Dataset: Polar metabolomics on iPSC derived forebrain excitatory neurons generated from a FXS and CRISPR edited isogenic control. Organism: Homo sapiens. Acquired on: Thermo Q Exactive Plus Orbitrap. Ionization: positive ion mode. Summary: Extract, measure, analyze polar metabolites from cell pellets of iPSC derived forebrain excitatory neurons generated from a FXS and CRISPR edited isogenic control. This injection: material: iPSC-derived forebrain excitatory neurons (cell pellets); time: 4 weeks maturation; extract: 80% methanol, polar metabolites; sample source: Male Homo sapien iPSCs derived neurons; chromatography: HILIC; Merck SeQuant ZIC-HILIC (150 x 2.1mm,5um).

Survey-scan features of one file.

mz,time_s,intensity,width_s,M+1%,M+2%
113.108,776,1.1e6,32,-,-
75.100,776,6.3e5,29,-,-
88.076,780,3.4e6,10,-,-
139.123,781,9.4e5,22,-,-
123.055,784,5.9e5,41,-,-
75.100,787,6.0e5,6,-,-
136.062,789,5.8e5,7,-,-
123.040,793,7.3e5,23,13,-
136.062,793,5.4e5,7,-,-
74.097,796,1.4e7,19,-,-
175.119,797,2.3e7,25,7,-
139.123,803,9.8e5,42,-,-
74.097,806,1.3e7,10,5,-
88.076,806,3.5e6,19,-,-
144.982,806,1.9e6,117,5,48
136.062,806,5.6e5,6,-,-
74.097,824,1.3e7,17,-,-
113.108,826,1.3e6,20,-,-
75.100,828,6.4e5,4,-,-
123.055,828,6.2e5,35,-,-
114.092,829,5.4e5,62,-,-
123.040,831,7.5e5,52,-,-
113.108,832,1.3e6,9,-,-
74.097,834,1.4e7,13,-,-
123.055,834,6.1e5,9,-,-
72.081,837,7.6e5,152,-,-
88.076,844,3.2e6,7,-,-
74.097,845,1.5e7,12,0,-
113.108,845,1.1e6,7,-,-
75.100,845,7.3e5,19,-,-
136.062,845,5.7e5,52,-,-
130.159,847,9.9e5,238,-,-
88.076,853,3.4e6,13,-,-
123.055,863,6.7e5,19,-,-
74.097,864,1.5e7,17,-,-
88.076,864,3.6e6,10,-,-
136.062,867,6.0e5,15,-,-
123.041,869,7.6e5,74,13,-
139.123,871,9.5e5,23,-,-
74.097,873,1.4e7,4,0,-
113.108,873,9.8e5,9,-,-
74.097,877,1.4e7,6,0,-
123.055,886,6.3e5,31,-,-
136.062,887,6.1e5,19,-,-
113.108,890,9.9e5,39,-,-
74.097,892,1.5e7,16,5,-
88.076,892,3.5e6,23,-,-
75.100,893,8.0e5,13,-,-
139.123,903,9.4e5,41,-,-
88.076,905,3.6e6,15,6,-
136.062,905,5.8e5,13,-,-
123.055,906,6.7e5,23,-,-
178.123,908,7.9e5,102,-,-
136.062,915,6.1e5,12,-,-
74.097,916,1.5e7,7,5,-
72.081,916,9.9e5,76,-,-
88.076,919,3.7e6,20,-,-
113.108,919,9.6e5,23,-,-
139.123,924,8.6e5,7,-,-
136.062,924,5.5e5,6,-,-
74.097,927,1.5e7,12,-,-
75.100,934,7.1e5,15,-,-
123.055,937,7.1e5,26,-,-
74.097,938,1.3e7,6,-,-
88.076,938,3.3e6,9,-,-
114.092,943,5.1e5,30,-,-
123.055,944,6.7e5,13,-,-
74.097,946,1.5e7,12,-,-
88.076,948,3.6e6,13,-,-
72.081,948,1.2e6,32,-,-
75.100,950,7.9e5,13,-,-
136.062,956,6.0e5,23,-,-
74.097,959,1.5e7,6,-,-
72.081,960,1.3e6,9,-,-
114.092,960,5.3e5,17,-,-
74.097,962,1.5e7,7,-,-
88.076,966,3.6e6,7,-,-
75.100,975,7.2e5,10,-,-
114.092,975,5.4e5,13,-,-
74.097,979,1.5e7,15,-,-
72.081,979,1.4e6,23,-,-
